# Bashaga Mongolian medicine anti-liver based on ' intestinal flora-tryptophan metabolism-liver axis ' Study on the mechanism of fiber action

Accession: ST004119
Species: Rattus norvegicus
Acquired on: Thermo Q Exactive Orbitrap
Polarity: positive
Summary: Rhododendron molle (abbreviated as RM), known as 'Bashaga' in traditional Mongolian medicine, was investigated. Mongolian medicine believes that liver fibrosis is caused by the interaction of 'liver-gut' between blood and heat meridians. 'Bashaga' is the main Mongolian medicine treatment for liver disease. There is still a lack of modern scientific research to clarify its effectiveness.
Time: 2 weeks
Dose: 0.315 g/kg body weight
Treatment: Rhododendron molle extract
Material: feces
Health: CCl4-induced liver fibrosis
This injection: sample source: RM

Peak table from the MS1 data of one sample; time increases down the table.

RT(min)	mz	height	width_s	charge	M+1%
8.13	554.420	1.9e6	11	1	44
8.13	411.326	1.9e6	13	1	29
8.13	144.066	1.5e6	13	-	-
8.13	353.268	1.2e6	20	1	23
8.13	795.585	1.0e6	9	1	42
8.13	345.279	6.3e5	9	-	-
8.13	755.592	6.2e5	9	-	-
8.13	501.303	5.0e5	11	-	-
8.13	321.242	4.7e5	22	-	-
8.13	309.259	4.0e5	28	-	-
8.13	659.354	3.3e5	15	-	-
8.13	323.258	3.1e5	19	-	-
8.13	401.305	2.4e5	13	-	-
8.17	423.326	1.9e6	33	1	37
8.17	393.261	1.1e6	13	-	-
8.17	441.372	1.0e6	11	1	31
8.17	385.346	1.0e6	13	-	-
8.17	225.221	8.6e5	9	-	-
8.17	337.274	7.1e5	11	-	-
8.17	305.247	6.4e5	19	-	-
8.17	327.268	6.3e5	13	-	-
8.17	253.216	6.1e5	9	-	-
8.17	312.362	5.8e5	15	-	-
8.17	473.308	3.6e5	13	-	-
8.17	371.279	2.5e5	9	-	-
8.20	215.179	9.4e5	11	-	-
8.20	313.252	8.0e5	9	-	-
8.20	229.195	6.6e5	11	-	-
8.20	347.258	6.0e5	9	-	-
8.20	235.206	5.1e5	11	-	-
8.20	165.164	3.8e5	13	-	-
8.20	255.211	2.9e5	17	-	-
8.24	189.164	2.5e6	11	1	17
8.24	359.294	2.5e6	9	-	-
8.24	177.164	2.4e6	11	1	15
8.24	175.148	2.3e6	11	1	15
8.24	219.174	2.1e6	9	-	-
8.24	204.138	1.9e6	9	-	-
8.24	544.337	1.7e6	11	1	37
8.24	515.334	1.6e6	9	1	31
8.24	203.179	1.6e6	11	-	-
8.24	187.148	1.6e6	9	-	-
8.24	149.133	1.5e6	11	-	-
8.24	207.174	1.5e6	11	1	13
8.24	161.132	1.5e6	11	-	-
8.24	201.164	1.4e6	9	-	-
8.24	233.190	1.4e6	11	-	-
8.24	391.336	1.3e6	9	-	-
8.24	133.101	1.3e6	11	-	-
8.24	163.148	1.3e6	11	-	-
8.24	221.190	1.3e6	9	-	-
8.24	135.117	1.1e6	11	-	-
8.24	147.117	1.1e6	11	-	-
8.24	487.340	1.1e6	11	-	-
8.24	191.179	1.1e6	11	-	-
8.24	353.177	1.1e6	9	-	-
8.24	245.190	1.0e6	11	-	-
8.24	159.117	9.8e5	11	-	-
8.24	119.086	9.4e5	11	-	-
8.24	121.101	9.2e5	11	-	-
8.24	475.341	8.9e5	11	1	39
8.24	173.133	8.2e5	11	-	-
8.24	165.127	7.9e5	13	-	-
8.24	109.102	7.6e5	15	-	-
8.24	217.195	7.1e5	13	-	-
8.24	211.169	6.6e5	20	-	-
8.24	199.169	6.5e5	17	-	-
8.24	145.101	6.5e5	13	-	-
8.24	259.206	6.2e5	9	-	-
8.24	167.143	6.1e5	11	-	-
8.24	485.361	5.9e5	9	-	-
8.24	247.205	5.8e5	9	-	-
8.24	495.345	5.3e5	9	-	-
8.24	111.117	5.3e5	20	-	-
8.24	185.154	5.3e5	20	-	-
8.24	181.159	5.2e5	26	-	-
8.24	429.261	5.2e5	9	-	-
8.24	221.226	4.8e5	20	-	-
8.24	131.086	4.7e5	11	-	-
8.24	716.442	4.7e5	15	1	41
8.24	179.179	4.7e5	9	-	-
8.24	329.247	4.7e5	15	-	-
8.24	647.449	4.6e5	17	1	49
8.24	177.127	4.5e5	9	-	-
8.24	225.185	4.4e5	22	-	-
8.24	479.313	4.3e5	9	-	-
8.24	389.268	4.3e5	13	-	-
8.24	153.127	4.3e5	9	-	-
8.24	468.384	3.9e5	9	-	-
8.24	205.195	3.9e5	13	-	-
8.24	139.112	3.8e5	11	-	-
8.24	169.122	3.7e5	11	-	-
8.24	372.370	3.7e5	109	-	-
8.24	217.159	3.6e5	13	-	-
8.24	137.096	3.6e5	20	-	-
8.24	505.350	3.4e5	26	-	-
8.24	155.107	3.4e5	20	-	-
8.24	171.138	3.3e5	20	-	-
8.24	105.070	3.3e5	17	-	-
8.24	125.133	3.2e5	20	-	-
8.24	487.376	3.1e5	11	-	-
8.24	157.122	3.1e5	17	-	-
8.24	552.401	3.1e5	13	-	-
8.24	465.297	3.0e5	17	-	-
8.24	139.148	2.7e5	13	-	-
8.24	489.319	2.5e5	26	-	-
8.24	575.391	2.5e5	19	-	-
8.24	207.138	2.4e5	15	-	-
8.24	453.298	2.4e5	39	-	-
8.24	285.221	2.4e5	46	-	-
8.24	569.430	2.2e5	76	-	-
8.24	241.195	2.0e5	17	-	-
8.24	191.143	2.0e5	17	-	-
8.24	702.462	2.0e5	17	-	-
8.24	435.326	2.0e5	33	-	-
8.24	786.446	2.0e5	26	-	-
8.24	111.081	1.9e5	22	-	-
8.27	221.153	2.2e6	9	-	-
8.27	231.174	1.9e6	11	-	-
8.27	343.263	1.4e6	9	-	-
8.27	466.368	1.1e6	6	-	-
8.27	179.143	9.9e5	22	-	-
8.27	503.334	7.3e5	13	1	30
8.27	247.169	7.3e5	11	-	-
8.27	377.320	7.1e5	9	-	-
8.27	337.237	6.3e5	9	-	-
8.27	185.132	6.3e5	9	-	-
8.27	383.294	5.9e5	17	-	-
8.27	261.185	5.5e5	11	-	-
8.27	275.200	5.2e5	15	-	-
8.27	320.104	5.1e5	6	-	-
8.27	123.117	4.9e5	24	-	-
8.27	151.112	4.9e5	24	-	-
8.27	213.164	4.6e5	11	-	-
8.27	465.357	4.5e5	17	-	-
8.27	407.316	4.1e5	17	-	-
8.27	203.143	3.5e5	13	-	-
8.27	183.138	3.5e5	20	-	-
8.27	291.232	3.3e5	9	-	-
8.27	157.101	3.0e5	11	-	-
8.27	151.075	2.9e5	13	-	-
8.27	191.107	2.8e5	26	-	-
8.27	193.122	2.4e5	13	-	-
8.31	317.209	1.8e6	9	1	16
8.31	482.361	1.6e6	9	-	-
8.31	608.430	1.0e6	7	-	-
8.31	429.337	9.0e5	41	1	33
8.31	418.298	8.8e5	11	-	-
8.31	397.347	5.1e5	33	-	-
8.31	265.180	3.7e5	17	-	-
8.31	493.292	3.7e5	28	-	-
8.31	511.303	2.9e5	37	-	-
8.31	475.283	2.4e5	30	-	-
8.35	295.227	1.7e6	22	1	24
8.35	377.269	6.5e5	11	-	-
8.35	568.427	4.5e5	68	-	-
8.35	251.237	2.8e5	26	-	-
8.35	267.232	2.7e5	24	-	-
8.35	269.247	2.4e5	22	-	-
8.35	395.294	2.3e5	26	-	-
8.35	124.039	1.9e5	107	-	-
8.38	455.315	2.0e6	11	1	32
8.38	440.358	1.2e6	9	-	-
8.38	431.352	3.7e5	26	-	-
8.38	482.330	2.9e5	35	-	-
8.42	441.300	2.0e6	9	1	36
8.42	431.325	1.6e6	9	-	-
8.42	468.308	1.4e6	9	1	29
8.42	335.279	1.0e6	9	-	-
8.42	396.332	1.0e6	9	-	-
8.42	291.253	8.0e5	7	-	-
8.42	200.228	5.2e5	72	-	-
8.42	312.253	5.1e5	22	-	-
8.42	313.235	4.6e5	9	-	-
8.42	379.305	4.5e5	9	-	-
8.42	499.340	4.4e5	20	-	-
8.42	413.267	3.6e5	11	-	-
8.42	401.287	3.4e5	9	-	-
8.42	369.315	2.4e5	20	-	-
8.46	355.178	2.2e6	11	1	19
8.46	330.264	1.8e6	9	-	-
8.46	341.284	8.2e5	9	-	-
8.46	396.204	7.9e5	13	-	-
8.46	197.154	6.4e5	11	-	-
8.46	352.305	4.4e5	9	-	-
8.46	272.258	4.0e5	13	-	-
8.46	357.262	4.0e5	9	-	-
8.46	398.199	3.7e5	17	-	-
8.46	394.203	3.3e5	17	-	-
8.49	314.287	1.5e6	13	1	20
8.49	351.250	1.1e6	15	1	23
8.49	322.274	7.0e5	11	-	-
8.49	469.330	5.8e5	15	1	33
8.49	586.415	3.3e5	9	-	-
8.49	417.300	2.1e5	22	-	-
8.53	423.362	1.6e6	13	1	39
8.53	453.357	3.8e5	13	-	-
8.53	481.293	3.7e5	26	-	-
8.53	717.395	3.4e5	22	1	50
8.53	166.991	2.0e5	55	-	-
8.53	324.326	1.8e5	26	-	-
8.56	391.321	1.6e6	9	1	28
8.56	311.258	1.3e6	13	1	22
8.56	542.390	5.6e5	9	-	-
8.56	112.520	4.5e5	28	-	-
8.56	601.333	3.7e5	18	-	-
8.56	373.310	2.5e5	22	-	-
8.60	484.342	2.2e6	11	1	31
8.60	265.253	7.4e5	9	-	-
8.60	313.273	6.2e5	11	-	-
8.60	247.242	6.0e5	9	-	-
8.60	283.263	5.8e5	9	-	-
8.60	301.274	5.2e5	9	-	-
8.60	375.289	4.4e5	15	-	-
8.60	203.106	3.4e5	9	-	-
8.60	431.313	3.2e5	33	-	-
8.60	791.553	3.1e5	15	1	51
8.60	385.310	2.6e5	17	-	-
8.60	506.324	2.6e5	15	-	-
8.60	163.075	2.4e5	24	-	-
8.60	161.096	2.3e5	11	-	-
8.64	371.294	1.6e6	9	-	-
8.64	548.371	1.6e6	11	1	34
8.64	391.336	1.6e6	7	-	-
8.64	501.355	1.5e6	17	1	27
8.64	498.363	1.1e6	11	-	-
8.64	405.300	9.0e5	7	-	-
8.64	312.687	8.6e5	7	-	-
8.64	456.404	7.7e5	9	-	-
8.64	245.190	7.6e5	7	-	-
8.64	499.377	6.4e5	28	1	40
8.64	349.155	5.9e5	7	-	-
8.64	225.091	5.5e5	9	-	-
8.64	331.263	4.7e5	13	-	-
8.64	649.464	4.7e5	18	1	47
8.64	209.096	4.5e5	15	-	-
8.64	327.268	4.0e5	7	-	-
8.64	176.156	3.9e5	9	-	-
8.64	215.179	3.8e5	13	-	-
8.64	631.358	2.2e5	46	-	-
8.64	645.431	2.0e5	22	-	-
8.64	316.183	1.9e5	13	-	-
8.64	381.351	1.8e5	15	-	-
8.67	219.174	8.3e5	11	-	-
8.67	146.060	4.7e5	11	-	-
8.67	506.361	3.9e5	11	-	-
8.67	497.324	3.1e5	37	-	-
8.67	192.066	3.0e5	11	-	-
8.67	130.164	2.1e5	48	-	-
8.71	469.293	1.3e6	33	-	-
8.71	454.337	8.3e5	15	-	-
8.71	481.329	8.2e5	11	1	30
8.71	508.376	7.7e5	9	1	33
8.71	369.279	6.5e5	9	-	-
8.71	407.331	5.9e5	13	1	26
8.71	209.190	5.9e5	9	-	-
8.71	363.289	4.8e5	9	-	-
8.71	774.484	2.6e5	11	-	-
8.71	491.274	2.0e5	31	-	-
8.71	414.306	2.0e5	26	-	-
8.71	517.388	1.9e5	48	-	-
8.71	465.297	1.9e5	13	-	-
8.75	401.305	1.6e6	9	-	-
8.75	387.289	4.3e5	9	-	-
8.75	349.235	3.3e5	24	-	-
8.75	309.242	1.9e5	41	-	-
8.78	399.271	3.4e5	11	-	-
8.78	384.334	2.0e5	11	-	-
8.82	409.331	2.4e6	9	-	-
8.82	423.325	2.1e6	13	1	33
8.82	351.289	1.4e6	9	-	-
8.82	361.273	1.2e6	7	-	-
8.82	319.224	7.4e5	13	-	-
8.82	410.312	6.7e5	11	-	-
8.82	385.346	5.8e5	31	-	-
8.82	413.229	5.5e5	7	-	-
8.82	247.169	4.3e5	11	-	-
8.82	415.284	2.4e5	22	-	-
8.82	405.315	2.4e5	18	-	-
8.86	359.258	1.1e6	9	-	-
8.86	398.242	9.3e5	11	-	-
8.86	285.279	4.6e5	11	-	-
8.86	151.075	3.7e5	13	-	-
8.86	377.265	2.8e5	28	-	-
8.86	446.398	2.4e5	18	-	-
8.86	251.164	1.8e5	11	-	-
8.89	281.247	2.6e6	15	1	17
8.89	439.357	2.6e6	11	1	35
8.89	515.319	1.4e6	11	1	31
8.89	132.531	1.1e6	113	-	-
8.89	313.273	1.0e6	11	-	-
8.89	363.289	9.9e5	11	-	-
8.89	421.346	7.6e5	11	-	-
8.89	401.268	7.2e5	11	-	-
8.89	452.313	7.0e5	9	-	-
8.89	422.242	6.8e5	15	-	-
8.89	331.284	6.5e5	15	-	-
8.89	400.261	5.1e5	9	-	-
8.89	433.331	4.6e5	11	-	-
8.89	191.107	4.3e5	13	-	-
8.89	345.281	4.0e5	22	-	-
8.89	298.274	2.4e5	15	-	-
8.89	205.122	2.0e5	15	-	-
8.93	296.258	1.7e6	9	-	-
8.93	482.324	1.3e6	9	-	-
8.93	457.367	9.5e5	15	1	34
8.93	412.365	7.6e5	30	-	-
8.93	366.285	7.0e5	9	-	-
8.93	395.240	6.0e5	9	-	-
8.93	456.276	5.7e5	11	-	-
8.93	371.240	4.4e5	39	-	-
8.93	323.258	2.9e5	11	-	-
8.93	775.437	2.8e5	26	1	52
8.93	375.251	2.6e5	26	-	-
8.93	285.242	2.6e5	7	-	-
8.93	130.164	2.2e5	41	-	-
8.97	445.368	2.1e6	9	1	33
8.97	371.367	1.2e6	109	-	-
8.97	490.425	8.5e5	11	-	-
8.97	233.190	7.3e5	20	-	-
8.97	406.295	3.7e5	15	-	-
8.97	261.221	3.6e5	26	-	-
8.97	486.368	3.5e5	15	-	-
8.97	284.911	2.7e5	37	-	-
8.97	593.441	2.1e5	20	-	-
9.00	190.050	2.4e6	9	-	-
9.00	121.029	1.1e6	9	-	-
9.00	301.141	7.7e5	9	-	-
9.00	212.143	7.0e5	13	-	-
9.00	479.277	2.5e5	11	-	-
9.00	385.383	2.5e5	65	-	-
9.00	353.162	2.4e5	20	-	-
9.00	117.960	2.4e5	26	-	-
9.04	411.362	2.4e6	22	-	-
9.04	286.274	2.0e6	11	1	17
9.04	344.279	1.4e6	13	-	-
9.04	199.169	1.4e6	9	-	-
9.04	185.154	1.3e6	9	-	-
9.04	167.143	1.1e6	9	-	-
9.04	153.127	1.1e6	9	-	-
9.04	149.096	1.0e6	37	-	-
9.04	157.122	9.7e5	9	-	-
9.04	301.273	8.8e5	9	-	-
9.04	409.382	5.6e5	69	-	-
9.04	112.520	5.2e5	28	-	-
9.04	326.196	3.9e5	19	-	-
9.04	520.372	3.4e5	9	-	-
9.04	251.200	2.9e5	32	-	-
9.04	475.341	2.2e5	26	-	-
9.07	323.273	2.7e6	7	-	-
9.07	515.278	1.3e6	9	-	-
9.07	213.185	1.3e6	9	-	-
9.07	227.200	1.2e6	9	-	-
9.07	195.175	1.2e6	9	-	-
9.07	209.190	1.1e6	9	-	-
9.07	205.195	1.1e6	9	-	-
9.07	171.138	1.0e6	9	-	-
9.07	195.138	9.2e5	9	-	-
9.07	139.112	7.6e5	9	-	-
9.07	245.226	7.6e5	11	-	-
9.07	735.451	7.1e5	9	-	-
9.07	647.449	6.2e5	13	-	-
9.07	645.432	5.1e5	9	-	-
9.07	529.352	5.0e5	11	-	-
9.07	303.232	4.6e5	13	-	-
9.07	245.190	4.4e5	11	-	-
9.07	221.154	4.1e5	11	-	-
9.07	367.336	3.4e5	28	-	-
9.07	575.392	3.1e5	28	-	-
9.07	557.381	3.0e5	17	-	-
9.07	476.346	2.8e5	9	-	-
9.11	483.344	2.5e6	11	1	31
9.11	263.201	1.2e6	9	-	-
9.11	249.185	1.1e6	11	-	-
9.11	205.159	9.0e5	9	-	-
9.11	503.334	6.5e5	17	1	32
9.11	223.169	6.3e5	11	-	-
9.11	464.346	5.7e5	9	-	-
9.11	187.148	4.9e5	11	-	-
9.11	542.426	3.9e5	9	-	-
9.11	231.211	3.6e5	11	-	-
9.11	181.122	3.5e5	13	-	-
9.11	228.232	3.1e5	15	-	-
9.11	327.268	2.6e5	13	-	-
9.11	174.957	2.3e5	37	-	-
9.11	226.012	2.1e5	41	-	-
9.11	603.424	2.1e5	9	-	-
9.11	307.263	2.0e5	15	-	-
9.11	138.995	2.0e5	39	-	-
9.11	178.991	2.0e5	109	-	-
9.15	443.316	2.1e6	9	1	35
9.15	413.305	6.5e5	11	-	-
9.15	453.298	5.8e5	13	-	-
9.15	498.399	5.7e5	9	-	-
9.15	419.352	3.9e5	24	-	-
9.15	306.279	3.0e5	24	-	-
9.15	554.418	2.3e5	7	-	-
9.15	142.987	2.3e5	50	-	-
9.18	445.258	2.2e6	9	1	33
9.18	393.315	1.4e6	35	1	33
